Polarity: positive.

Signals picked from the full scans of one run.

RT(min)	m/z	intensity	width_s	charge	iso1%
16.73	574.498	3.5e1	4	-	-
16.73	666.628	3.2e1	5	-	-
16.73	586.499	2.7e1	4	-	-
16.73	621.399	2.6e1	6	-	-
16.73	690.624	2.6e1	5	-	-
16.73	688.635	2.1e1	5	-	-
16.73	362.906	2.0e1	7	-	-
16.73	217.108	1.5e1	4	-	-
16.74	630.552	4.7e1	13	-	-
16.74	158.967	3.2e1	3	-	-
16.74	649.599	2.9e1	7	-	-
16.75	581.550	3.1e1	3	-	-
16.75	498.467	2.3e1	4	-	-
16.75	673.601	2.1e1	4	-	-
16.75	570.563	1.7e1	3	-	-
16.75	170.101	1.4e1	4	-	-
16.76	636.597	5.5e1	5	-	-
16.76	526.502	3.7e1	11	-	-
16.76	686.611	2.7e1	9	-	-
16.76	507.436	1.8e1	4	-	-
16.76	359.220	1.7e1	5	-	-
16.76	236.980	1.4e1	7	-	-
16.77	662.610	5.4e1	11	-	-
16.77	182.188	2.8e1	13	-	-
16.77	625.586	1.9e1	6	-	-
16.77	573.451	1.8e1	5	-	-
16.77	197.968	1.0e1	3	-	-
16.78	393.283	6.1e1	9	-	-
16.78	648.596	5.1e1	11	-	-
16.78	129.993	3.9e1	11	-	-
16.78	631.547	2.2e1	9	-	-
16.78	482.458	1.6e1	4	-	-
16.78	399.287	1.3e1	5	-	-
16.79	622.593	5.6e1	4	-	-
16.79	596.567	5.1e1	4	-	-
16.79	576.519	4.7e1	5	-	-
16.79	678.636	3.7e1	8	-	-
16.79	591.546	2.3e1	4	-	-
16.79	487.346	1.8e1	3	-	-
16.79	469.903	1.5e1	4	-	-
16.79	170.096	1.1e1	5	-	-
16.79	273.157	4.6e1	4	-	-
16.79	544.079	4.4e1	4	-	-
16.79	562.501	4.1e1	4	-	-
16.79	540.124	3.8e1	6	-	-
16.79	526.495	3.7e1	9	-	-
16.79	537.481	3.0e1	5	-	-
16.79	535.456	2.5e1	5	-	-
16.79	359.228	1.4e1	7	-	-
16.80	678.646	4.1e1	12	-	-
16.80	658.584	3.1e1	4	-	-
16.80	614.532	2.7e1	2	-	-
16.80	587.485	2.4e1	5	-	-
16.80	623.462	2.1e1	4	-	-
16.81	538.496	5.8e1	23	-	-
16.81	590.528	5.5e1	14	-	-
16.81	638.613	5.0e1	7	-	-
16.81	536.484	4.6e1	23	-	-
16.81	577.508	3.7e1	10	-	-
16.81	441.280	3.5e1	7	-	-
16.81	551.494	3.2e1	9	-	-
16.81	494.438	2.0e1	4	-	-
16.81	645.568	1.8e1	3	-	-
16.81	521.103	1.7e1	5	-	-
16.81	149.931	1.1e1	4	-	-
16.82	582.562	5.6e1	3	1	45
16.82	604.538	5.5e1	16	-	-
16.82	588.499	4.1e1	5	-	-
16.82	510.471	3.1e1	8	-	-
16.82	661.598	2.7e1	4	-	-
16.82	569.547	2.6e1	4	-	-
16.82	803.474	2.1e1	6	-	-
16.82	533.446	1.8e1	5	-	-
16.82	765.409	1.6e1	11	-	-
16.83	636.606	5.3e1	5	-	-
16.83	568.551	4.6e1	4	-	-
16.83	674.611	3.6e1	7	-	-
16.83	146.983	2.6e1	5	-	-
16.83	443.310	1.9e1	3	-	-
16.83	506.451	1.6e1	4	-	-
16.84	554.526	5.2e1	9	-	-
16.84	265.961	4.4e1	6	-	-
16.84	658.568	4.2e1	7	-	-
16.84	524.486	3.2e1	4	-	-
16.84	672.605	3.0e1	6	-	-
16.84	692.668	2.8e1	8	-	-
16.84	547.462	2.2e1	5	-	-
16.84	197.973	1.1e1	5	-	-
16.84	215.125	3.3e1	4	-	-
16.84	419.292	1.7e1	3	-	-
16.85	552.505	5.8e1	8	-	-
16.85	632.575	5.2e1	4	1	57
16.85	595.552	3.8e1	9	-	-
16.85	522.471	3.3e1	12	-	-
16.85	535.469	2.7e1	5	-	-
16.85	694.698	1.5e1	5	-	-
16.86	636.596	6.5e1	9	-	-
16.86	229.137	3.2e1	9	-	-
16.86	563.484	2.7e1	5	-	-
16.87	564.515	6.1e1	8	1	53
16.87	646.569	5.2e1	8	-	-
16.87	427.271	4.7e1	4	-	-
16.87	129.991	3.8e1	11	-	-
16.87	605.536	3.6e1	5	-	-
16.87	586.492	3.3e1	8	-	-
16.87	537.475	3.3e1	8	-	-
16.87	553.528	2.9e1	4	-	-
16.87	304.968	2.2e1	5	-	-
16.87	668.571	2.0e1	6	-	-
16.87	482.446	1.9e1	4	-	-
16.87	362.908	1.7e1	3	-	-
16.88	603.521	3.0e1	6	-	-
16.88	684.581	2.4e1	8	-	-
16.88	547.477	1.8e1	4	-	-
16.88	599.490	1.6e1	4	-	-
16.88	738.599	1.3e1	3	-	-
16.88	705.542	1.1e1	4	-	-
16.89	427.265	4.2e1	7	-	-
16.89	702.635	3.4e1	6	-	-
16.89	690.647	3.1e1	7	-	-
16.89	526.375	1.6e1	2	-	-
16.89	742.667	1.1e1	4	-	-
16.90	590.520	5.9e1	9	-	-
16.90	630.551	4.9e1	8	-	-
16.90	548.478	4.2e1	7	-	-
16.90	664.623	4.1e1	10	-	-
16.90	637.599	3.4e1	10	-	-
16.90	512.495	2.8e1	6	-	-
16.90	593.353	1.7e1	4	-	-
16.90	149.934	1.3e1	5	-	-
16.90	646.587	5.7e1	17	-	-
16.90	582.552	5.5e1	9	-	-
16.90	579.533	3.8e1	5	-	-
16.90	158.965	3.6e1	4	-	-
16.90	520.459	3.3e1	7	-	-
16.90	521.446	2.1e1	5	-	-
16.90	504.418	1.4e1	3	-	-
16.90	484.449	1.3e1	5	-	-
16.90	575.367	1.3e1	5	-	-
16.91	265.956	4.7e1	4	-	-
16.91	600.513	3.1e1	5	-	-
16.92	226.948	6.0e1	24	-	-
16.92	554.521	4.5e1	7	-	-
16.92	536.478	3.5e1	6	-	-
16.92	591.530	2.8e1	4	-	-
16.92	546.464	2.7e1	5	-	-
16.92	692.647	2.7e1	5	-	-
16.92	326.863	1.6e1	6	-	-
16.93	632.565	6.3e1	17	-	-
16.93	524.487	3.9e1	5	-	-
16.93	625.591	2.2e1	5	-	-
16.93	682.625	2.0e1	3	-	-
16.93	570.429	1.9e1	6	-	-
16.93	597.457	1.8e1	6	-	-
16.93	712.633	1.6e1	4	-	-
16.93	629.538	1.6e1	4	-	-
16.94	609.559	3.5e1	5	-	-
16.94	619.548	3.1e1	8	-	-
16.94	680.622	3.0e1	5	-	-
16.94	553.519	2.7e1	5	-	-
16.94	539.503	2.5e1	5	-	-
16.94	182.187	2.3e1	5	-	-
16.95	618.555	6.2e1	9	-	-
16.95	574.491	4.2e1	4	-	-
16.95	769.432	3.2e1	3	-	-
16.95	572.475	3.1e1	9	-	-
16.95	589.500	2.8e1	4	-	-
16.95	520.453	2.7e1	6	-	-
16.95	146.988	2.0e1	5	-	-
16.95	545.434	1.9e1	6	-	-
16.95	588.514	4.5e1	9	-	-
16.95	558.455	2.9e1	6	-	-
16.95	391.270	2.8e1	5	-	-
16.95	623.592	2.7e1	6	-	-
16.95	482.428	1.6e1	3	-	-
16.96	552.511	5.4e1	4	-	-
16.96	931.441	4.1e1	4	-	-
16.96	927.436	2.5e1	4	-	-
16.96	647.581	2.3e1	2	-	-
16.97	607.560	3.9e1	9	-	-
16.97	631.544	2.2e1	3	-	-
16.99	975.484	6.2e1	9	-	-
16.99	698.609	4.4e1	6	-	-
16.99	593.363	3.3e1	5	-	-
16.99	587.488	2.3e1	4	-	-
16.99	175.145	2.2e1	5	-	-
16.99	718.669	1.7e1	5	-	-
16.99	136.022	1.0e1	11	-	-
17.00	854.388	4.7e1	3	-	-
17.00	254.242	3.1e1	3	-	-
17.00	267.171	2.4e1	3	-	-
17.00	1895.973	2.4e1	6	-	-
17.00	304.285	2.4e1	3	-	-
17.00	408.310	2.2e1	3	-	-
17.00	240.230	2.1e1	2	-	-
17.00	518.436	1.6e1	3	-	-
17.00	485.342	1.6e1	5	-	-
17.00	500.491	1.3e1	7	-	-
17.00	921.389	1.2e1	4	-	-
17.01	576.513	4.1e1	6	-	-
